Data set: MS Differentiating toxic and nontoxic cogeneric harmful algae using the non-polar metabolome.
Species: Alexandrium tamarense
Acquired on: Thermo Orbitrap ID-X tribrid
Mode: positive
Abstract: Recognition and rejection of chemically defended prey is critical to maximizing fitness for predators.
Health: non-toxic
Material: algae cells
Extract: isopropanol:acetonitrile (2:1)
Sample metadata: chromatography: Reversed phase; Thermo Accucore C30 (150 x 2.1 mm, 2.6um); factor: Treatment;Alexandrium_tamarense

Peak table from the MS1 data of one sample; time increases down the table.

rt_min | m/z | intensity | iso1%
1.08 | 477.380 | 2.5e6 | 30
1.08 | 463.364 | 2.1e6 | 29
1.08 | 393.286 | 1.1e6 | 23
1.08 | 421.317 | 9.3e5 | 26
1.08 | 376.259 | 7.4e5 | 26
1.08 | 488.358 | 3.7e5 | 34
1.08 | 169.011 | 3.6e5 | -
1.08 | 800.604 | 3.0e5 | 50
1.09 | 446.311 | 1.5e6 | 28
1.09 | 271.144 | 4.0e5 | 21
1.09 | 558.421 | 3.3e5 | 44
1.09 | 260.222 | 2.6e5 | -
1.10 | 682.395 | 9.7e5 | 50
1.10 | 710.426 | 9.6e5 | 40
1.10 | 602.411 | 3.1e5 | 21
1.10 | 343.296 | 2.6e5 | -
1.11 | 514.359 | 3.9e5 | 29
1.11 | 558.385 | 3.6e5 | 30
1.11 | 608.379 | 2.9e5 | 42
1.12 | 470.332 | 4.0e5 | 27
1.12 | 426.306 | 3.2e5 | -
1.14 | 503.312 | 1.5e6 | 28
1.14 | 516.332 | 1.5e6 | 35
1.14 | 437.193 | 1.5e6 | 26
1.14 | 702.494 | 1.3e6 | 43
1.14 | 459.249 | 1.1e6 | -
1.14 | 442.259 | 1.0e6 | 19
1.14 | 486.266 | 7.8e5 | 31
1.14 | 488.301 | 7.6e5 | 33
1.14 | 500.301 | 4.3e5 | 28
1.14 | 1086.743 | 3.9e5 | 61
1.14 | 474.285 | 3.7e5 | 22
1.14 | 281.138 | 3.2e5 | -
1.15 | 1069.716 | 7.7e5 | 68
1.15 | 473.265 | 2.8e5 | 39
1.15 | 446.254 | 2.7e5 | 32
1.16 | 397.201 | 6.0e5 | 25
1.16 | 504.276 | 3.2e5 | 28
1.17 | 244.264 | 8.4e5 | 16
1.17 | 564.403 | 3.2e5 | 42
1.17 | 658.468 | 2.9e5 | 38
1.17 | 505.225 | 2.6e5 | 27
1.18 | 271.144 | 7.3e5 | 16
1.18 | 662.463 | 6.6e5 | 41
1.18 | 542.390 | 3.6e5 | 45
1.18 | 520.377 | 3.0e5 | 16
1.18 | 639.387 | 2.9e5 | 48
1.18 | 498.364 | 2.7e5 | 64
1.18 | 664.478 | 2.6e5 | 38
1.19 | 432.251 | 4.7e5 | 24
1.20 | 346.310 | 3.7e5 | -
1.20 | 978.693 | 2.9e5 | 58
1.20 | 616.463 | 2.8e5 | 35
1.21 | 890.641 | 6.2e5 | 44
1.21 | 758.563 | 6.1e5 | 40
1.21 | 332.316 | 5.5e5 | 22
1.21 | 934.667 | 5.1e5 | 47
1.21 | 802.589 | 7.3e5 | 41
1.21 | 846.615 | 6.1e5 | 51
1.21 | 345.174 | 4.1e5 | 20
1.21 | 714.536 | 3.8e5 | 43
1.23 | 958.552 | 9.2e5 | 57
1.23 | 695.325 | 7.3e5 | 32
1.23 | 337.237 | 6.6e5 | 35
1.23 | 295.190 | 4.5e5 | 21
1.23 | 217.159 | 3.7e5 | 18
1.23 | 428.337 | 3.1e5 | -
1.23 | 718.401 | 3.0e5 | 38
1.23 | 327.217 | 2.8e5 | -
1.24 | 508.327 | 2.7e6 | 26
1.24 | 277.180 | 6.3e5 | 17
1.24 | 414.321 | 6.1e5 | 23
1.25 | 696.411 | 6.6e5 | 48
1.25 | 800.604 | 2.9e5 | 56
1.25 | 785.481 | 2.7e5 | 36
1.26 | 724.442 | 1.4e6 | 49
1.26 | 271.144 | 5.4e5 | -
1.27 | 528.374 | 2.8e5 | 24
1.29 | 400.306 | 3.6e5 | 21
1.30 | 358.259 | 1.0e6 | 17
1.30 | 309.206 | 4.3e5 | -
1.31 | 349.199 | 3.1e5 | 23
1.32 | 492.353 | 1.1e6 | 29
1.32 | 1069.716 | 9.4e5 | 59
1.32 | 1091.698 | 3.6e5 | 86
1.32 | 360.311 | 2.8e5 | 24
1.32 | 460.327 | 2.7e5 | 15
1.33 | 304.285 | 1.1e6 | 17
1.33 | 720.417 | 8.5e5 | 51
1.33 | 351.253 | 4.5e5 | 27
1.33 | 675.359 | 3.9e5 | 29
1.33 | 640.463 | 3.5e5 | 31
1.33 | 1086.743 | 3.2e5 | 68
1.33 | 513.306 | 2.6e5 | 22
1.33 | 508.384 | 1.2e6 | 29
1.33 | 464.358 | 1.0e6 | 28
1.33 | 552.411 | 9.3e5 | 26
1.33 | 596.437 | 5.9e5 | 39
1.33 | 420.332 | 4.8e5 | 24
1.33 | 448.363 | 3.7e5 | -
1.33 | 492.389 | 2.7e5 | 26
1.34 | 958.552 | 1.6e6 | 60
1.34 | 304.300 | 1.0e6 | 23
1.34 | 448.327 | 6.8e5 | 28
1.34 | 887.494 | 5.5e5 | 54
1.34 | 905.505 | 5.0e5 | 50
1.34 | 542.288 | 3.0e5 | 29
1.34 | 922.531 | 2.7e5 | 41
1.35 | 570.319 | 2.9e5 | 36
1.36 | 474.343 | 6.3e5 | 25
1.37 | 877.468 | 4.7e5 | 48
1.37 | 708.411 | 3.6e5 | -
1.37 | 855.486 | 2.7e5 | 40
1.40 | 806.438 | 4.2e5 | 35
1.40 | 546.294 | 2.6e5 | 26
1.41 | 297.326 | 2.6e6 | 22
1.43 | 1043.555 | 1.1e6 | 58
1.43 | 536.358 | 9.4e5 | 30
1.43 | 493.280 | 8.3e5 | 32
1.43 | 511.290 | 7.8e5 | 22
1.43 | 458.288 | 4.3e5 | 19
1.43 | 331.227 | 3.3e5 | 26
1.43 | 500.335 | 3.2e5 | -
1.43 | 239.179 | 2.8e5 | 21
1.43 | 555.328 | 2.7e5 | -
1.43 | 1038.600 | 2.7e5 | 72
1.43 | 325.216 | 2.6e5 | 24
1.44 | 257.190 | 1.0e6 | 18
1.44 | 512.358 | 7.4e5 | 32
1.44 | 439.246 | 4.2e5 | 32
1.44 | 441.261 | 3.5e5 | 26
1.44 | 399.253 | 3.0e5 | 35
1.45 | 638.232 | 4.0e5 | 33
1.45 | 732.547 | 3.1e5 | 39
1.45 | 692.416 | 1.6e6 | 50
1.45 | 637.229 | 1.4e6 | 35
1.45 | 422.328 | 4.1e5 | 24
1.45 | 629.347 | 3.4e5 | -
1.45 | 630.442 | 2.8e5 | 21
1.46 | 586.416 | 2.9e5 | 30
1.47 | 542.390 | 4.3e5 | 28
1.47 | 495.295 | 2.9e5 | 27
1.48 | 498.364 | 3.9e5 | 26
1.49 | 525.344 | 7.8e5 | 33
1.50 | 718.401 | 1.1e6 | 39
1.51 | 480.416 | 2.8e5 | 26
1.52 | 398.326 | 7.3e5 | 23
1.52 | 335.258 | 4.0e5 | 26
1.52 | 293.211 | 3.2e5 | 18
1.52 | 332.331 | 2.9e5 | 23
1.54 | 558.364 | 2.2e6 | 31
1.54 | 388.212 | 6.9e5 | 26
1.55 | 351.253 | 2.5e6 | 23
1.55 | 513.306 | 6.0e5 | 44
1.55 | 589.313 | 5.2e5 | 29
1.55 | 1047.586 | 4.3e5 | 59
1.55 | 259.206 | 4.2e5 | 19
1.55 | 634.371 | 2.9e5 | 46
1.55 | 348.253 | 2.8e5 | -
1.56 | 267.172 | 5.7e5 | 18
1.56 | 303.195 | 4.4e5 | -
1.57 | 646.326 | 4.3e5 | 31
1.57 | 996.623 | 4.0e5 | -
1.57 | 790.589 | 3.5e5 | 36
1.57 | 272.295 | 2.7e5 | -
1.57 | 484.324 | 2.5e6 | 24
1.57 | 907.698 | 2.3e6 | 62
1.57 | 365.269 | 9.7e5 | 23
1.57 | 305.211 | 6.9e5 | 22
1.57 | 323.222 | 6.2e5 | 23
1.57 | 355.248 | 4.5e5 | 16
1.57 | 456.369 | 4.1e5 | 37
1.57 | 374.342 | 3.3e5 | 36
1.57 | 377.230 | 3.3e5 | 26
1.58 | 929.680 | 1.6e6 | 63
1.58 | 665.437 | 1.1e6 | 52
1.58 | 384.274 | 7.3e5 | -
1.58 | 476.358 | 6.8e5 | -
1.59 | 550.374 | 4.5e5 | 30
1.60 | 332.331 | 7.7e5 | 30
1.61 | 316.321 | 2.4e6 | 21
1.62 | 1123.740 | 5.2e5 | -
1.62 | 606.381 | 3.3e5 | 39
1.63 | 546.364 | 4.6e5 | 29
1.63 | 412.306 | 4.5e5 | 23
1.63 | 600.432 | 4.1e5 | -
1.63 | 652.343 | 3.3e5 | 46
1.64 | 277.180 | 2.5e6 | 18
1.64 | 363.214 | 1.5e6 | 20
1.64 | 358.259 | 1.4e6 | 23
1.64 | 928.620 | 6.9e5 | 47
1.64 | 414.321 | 4.8e5 | -
1.64 | 473.327 | 4.6e5 | 50
1.64 | 972.647 | 4.0e5 | 60
1.64 | 249.185 | 3.9e5 | 15
1.64 | 495.340 | 3.0e5 | 59
1.64 | 651.245 | 2.6e5 | 39
1.65 | 884.594 | 1.7e6 | 45
1.65 | 680.379 | 8.9e5 | 32
1.65 | 708.411 | 8.2e5 | 59
1.65 | 385.270 | 6.4e5 | -
1.65 | 526.374 | 3.9e5 | 27
1.65 | 451.314 | 3.8e5 | 58
1.65 | 295.190 | 3.6e5 | -
1.66 | 840.568 | 2.6e6 | 50
1.66 | 556.406 | 3.6e5 | -
1.66 | 472.340 | 3.5e5 | 36
1.67 | 421.233 | 7.1e5 | 16
1.67 | 512.379 | 2.9e5 | -
1.67 | 443.288 | 2.6e5 | -
1.68 | 205.086 | 1.3e6 | 14
1.68 | 301.141 | 1.1e6 | -
1.68 | 324.217 | 4.4e5 | -
1.68 | 354.984 | 4.0e5 | -
1.68 | 748.542 | 3.1e5 | -
1.68 | 868.469 | 2.7e5 | 54
1.69 | 704.516 | 5.6e5 | -
1.69 | 848.631 | 3.0e5 | 50
1.69 | 660.489 | 1.0e6 | 40
1.69 | 432.311 | 3.9e5 | -
1.69 | 669.419 | 3.0e5 | -
1.69 | 994.537 | 2.7e5 | 42
1.70 | 616.463 | 1.8e6 | 32
1.70 | 625.392 | 6.1e5 | -
1.70 | 581.366 | 4.2e5 | -
1.71 | 1707.089 | 7.7e5 | 62
1.71 | 1686.110 | 6.9e5 | -
1.71 | 862.533 | 5.9e5 | -
1.71 | 865.541 | 5.2e5 | -
1.71 | 1176.652 | 5.2e5 | 71
1.71 | 533.366 | 5.1e5 | -
1.71 | 1143.215 | 4.3e5 | -
1.72 | 1146.224 | 8.0e5 | -
1.72 | 558.602 | 5.3e5 | -
1.72 | 996.553 | 2.8e5 | -
1.72 | 581.347 | 2.6e5 | -
1.73 | 488.358 | 2.4e6 | 29
1.73 | 445.314 | 1.6e6 | -
1.73 | 173.448 | 1.0e6 | -
1.73 | 489.340 | 7.3e5 | -
1.73 | 566.185 | 5.6e5 | -
1.73 | 646.326 | 5.2e5 | -
1.73 | 606.381 | 5.0e5 | -
1.73 | 649.229 | 5.0e5 | 64
1.73 | 581.399 | 4.9e5 | -
1.73 | 581.849 | 3.1e5 | -
1.74 | 401.287 | 2.2e6 | -
1.74 | 444.332 | 1.0e6 | 37
1.74 | 423.332 | 9.3e5 | -
1.74 | 865.039 | 5.2e5 | -
1.74 | 512.416 | 5.2e5 | -
1.74 | 600.330 | 3.9e5 | -
1.74 | 400.306 | 3.5e5 | -
1.74 | 377.269 | 3.5e5 | -
1.74 | 486.391 | 3.1e5 | -
1.74 | 1851.234 | 3.0e5 | -
1.75 | 468.389 | 1.8e6 | 36
1.75 | 598.395 | 5.2e5 | 32
1.75 | 173.449 | 3.7e5 | -
1.75 | 646.395 | 3.5e5 | -
1.76 | 713.282 | 1.4e6 | 36
1.76 | 520.384 | 1.1e6 | 28
1.76 | 422.384 | 9.4e5 | 26
1.76 | 596.343 | 9.0e5 | 31
1.76 | 357.261 | 8.6e5 | 19
1.76 | 652.343 | 3.4e5 | -
1.76 | 564.390 | 3.0e5 | -
1.76 | 349.237 | 2.8e5 | -
1.76 | 560.380 | 2.6e5 | -
1.77 | 308.280 | 1.7e6 | 23
1.77 | 436.400 | 3.2e5 | -
1.78 | 339.253 | 3.9e5 | -
1.78 | 313.235 | 3.7e5 | -
1.78 | 378.358 | 3.5e5 | -
1.79 | 321.242 | 5.1e5 | 18
1.79 | 384.311 | 4.6e5 | -
1.79 | 724.406 | 3.6e5 | 49
1.80 | 664.384 | 1.7e6 | 43
1.80 | 482.332 | 5.9e5 | 26
1.80 | 734.463 | 4.2e5 | 46
1.80 | 303.253 | 2.7e5 | -
1.80 | 691.395 | 2.7e5 | 67
1.80 | 476.358 | 1.6e6 | 25
1.80 | 708.411 | 1.5e6 | 46
1.80 | 680.379 | 1.1e6 | 43
1.80 | 514.374 | 4.5e5 | 33
1.80 | 487.288 | 3.7e5 | -
1.80 | 906.672 | 3.3e5 | 64
1.80 | 641.420 | 3.1e5 | -
1.80 | 590.400 | 2.6e5 | -
1.82 | 612.411 | 1.6e6 | 34
1.82 | 746.526 | 4.8e5 | 33
1.82 | 674.442 | 2.8e5 | 38
1.82 | 524.361 | 2.8e5 | 61
1.83 | 702.500 | 8.5e5 | 31
1.83 | 986.662 | 2.8e5 | 61
1.83 | 502.348 | 2.6e5 | 53
1.84 | 942.636 | 3.5e5 | 60
1.84 | 326.378 | 3.2e5 | 23
1.85 | 658.474 | 1.4e6 | 33
1.85 | 448.290 | 1.2e6 | 24
1.85 | 679.276 | 7.4e5 | 37
1.85 | 898.610 | 6.0e5 | 46
1.85 | 403.233 | 4.3e5 | -
1.85 | 490.337 | 3.1e5 | -
1.85 | 574.326 | 2.7e5 | 23
1.85 | 425.215 | 2.6e5 | -
1.86 | 614.447 | 2.2e6 | 36
1.86 | 854.584 | 8.1e5 | 45
1.86 | 669.340 | 7.1e5 | 42
1.86 | 284.331 | 6.8e5 | 27
1.86 | 395.277 | 5.0e5 | -
1.86 | 343.332 | 3.3e5 | 23
1.86 | 320.256 | 2.6e5 | -
1.87 | 570.421 | 2.8e6 | 36
1.87 | 810.557 | 1.0e6 | 44
1.87 | 351.253 | 4.0e5 | 20
1.87 | 731.467 | 3.8e5 | -
1.87 | 754.543 | 3.3e5 | 60
1.87 | 426.358 | 3.2e5 | -
1.87 | 373.235 | 3.0e5 | -
1.87 | 772.553 | 2.8e5 | -
1.87 | 593.437 | 2.7e5 | -
1.88 | 578.405 | 1.1e6 | 42
1.88 | 554.426 | 3.3e5 | 33
1.88 | 711.372 | 3.2e5 | 39
1.89 | 482.369 | 1.6e6 | 25
1.89 | 722.505 | 1.5e6 | 41
1.89 | 512.356 | 1.3e6 | 30
1.89 | 766.531 | 1.3e6 | 40
1.89 | 307.227 | 9.9e5 | 17
1.89 | 510.400 | 4.1e5 | 18
1.89 | 601.425 | 3.0e5 | 43
1.89 | 487.324 | 2.7e5 | -
1.90 | 712.442 | 1.9e6 | 50
1.90 | 701.246 | 7.0e5 | 36
1.90 | 534.400 | 6.7e5 | 21
1.90 | 352.285 | 5.2e5 | 23
1.90 | 556.442 | 4.3e5 | -
1.90 | 355.284 | 3.2e5 | 22
1.90 | 682.215 | 2.8e5 | -
1.91 | 678.479 | 1.8e6 | 35
1.91 | 418.353 | 6.2e5 | 29
1.91 | 626.426 | 5.1e5 | 39
1.91 | 422.348 | 4.7e5 | -
1.91 | 512.416 | 4.3e5 | -
1.91 | 428.337 | 4.1e5 | 32
1.91 | 663.170 | 4.0e5 | 39
1.91 | 600.468 | 3.4e5 | -
1.91 | 586.452 | 3.4e5 | -
1.91 | 227.201 | 2.7e5 | -
1.92 | 634.453 | 1.5e6 | 35
1.92 | 582.364 | 4.8e5 | 38
1.92 | 466.374 | 3.1e5 | 31
1.92 | 617.420 | 2.6e5 | -
1.92 | 590.426 | 1.6e6 | 34
1.92 | 365.248 | 1.4e6 | 21
1.92 | 474.358 | 1.2e6 | 39
1.92 | 438.342 | 8.2e5 | 27
1.92 | 1265.374 | 3.9e5 | 91
1.92 | 498.400 | 3.6e5 | 23
1.92 | 412.306 | 3.4e5 | 25
1.93 | 685.251 | 1.9e6 | 46
1.93 | 730.441 | 1.8e6 | 38
1.93 | 546.400 | 1.4e6 | 30
1.93 | 625.193 | 1.2e6 | 40
1.93 | 647.175 | 1.2e6 | 39
1.93 | 581.399 | 7.3e5 | 48
1.93 | 726.458 | 6.0e5 | 48
1.93 | 670.251 | 4.8e5 | 40
1.93 | 804.568 | 4.7e5 | 40
1.93 | 468.389 | 4.1e5 | 35
1.93 | 709.245 | 3.9e5 | 50
1.94 | 391.263 | 2.6e6 | 30
1.94 | 360.362 | 1.1e6 | 22
1.94 | 1249.379 | 7.7e5 | 109
1.94 | 642.220 | 6.6e5 | 49
1.94 | 666.220 | 5.3e5 | 55
1.94 | 390.255 | 3.1e5 | -
1.94 | 454.374 | 2.8e5 | -
1.95 | 502.374 | 1.1e6 | 32
1.95 | 760.542 | 9.1e5 | 45
1.95 | 458.348 | 8.9e5 | 24
1.95 | 629.347 | 6.6e5 | 53
1.95 | 402.358 | 5.8e5 | 30
1.95 | 556.384 | 4.2e5 | 35
1.96 | 716.516 | 1.9e6 | 47
1.96 | 394.316 | 7.7e5 | 22
1.96 | 442.353 | 5.3e5 | 31
1.96 | 1022.756 | 3.1e5 | 62
1.96 | 832.484 | 2.9e5 | -
1.97 | 337.237 | 2.4e6 | 22
1.97 | 505.393 | 1.7e6 | -
1.97 | 369.264 | 1.7e6 | 22
1.97 | 365.269 | 1.4e6 | 26
1.97 | 386.290 | 1.4e6 | 21
1.97 | 391.245 | 9.0e5 | 22
1.97 | 305.211 | 8.8e5 | 15
1.97 | 373.253 | 8.2e5 | 23
1.97 | 413.301 | 4.7e5 | -
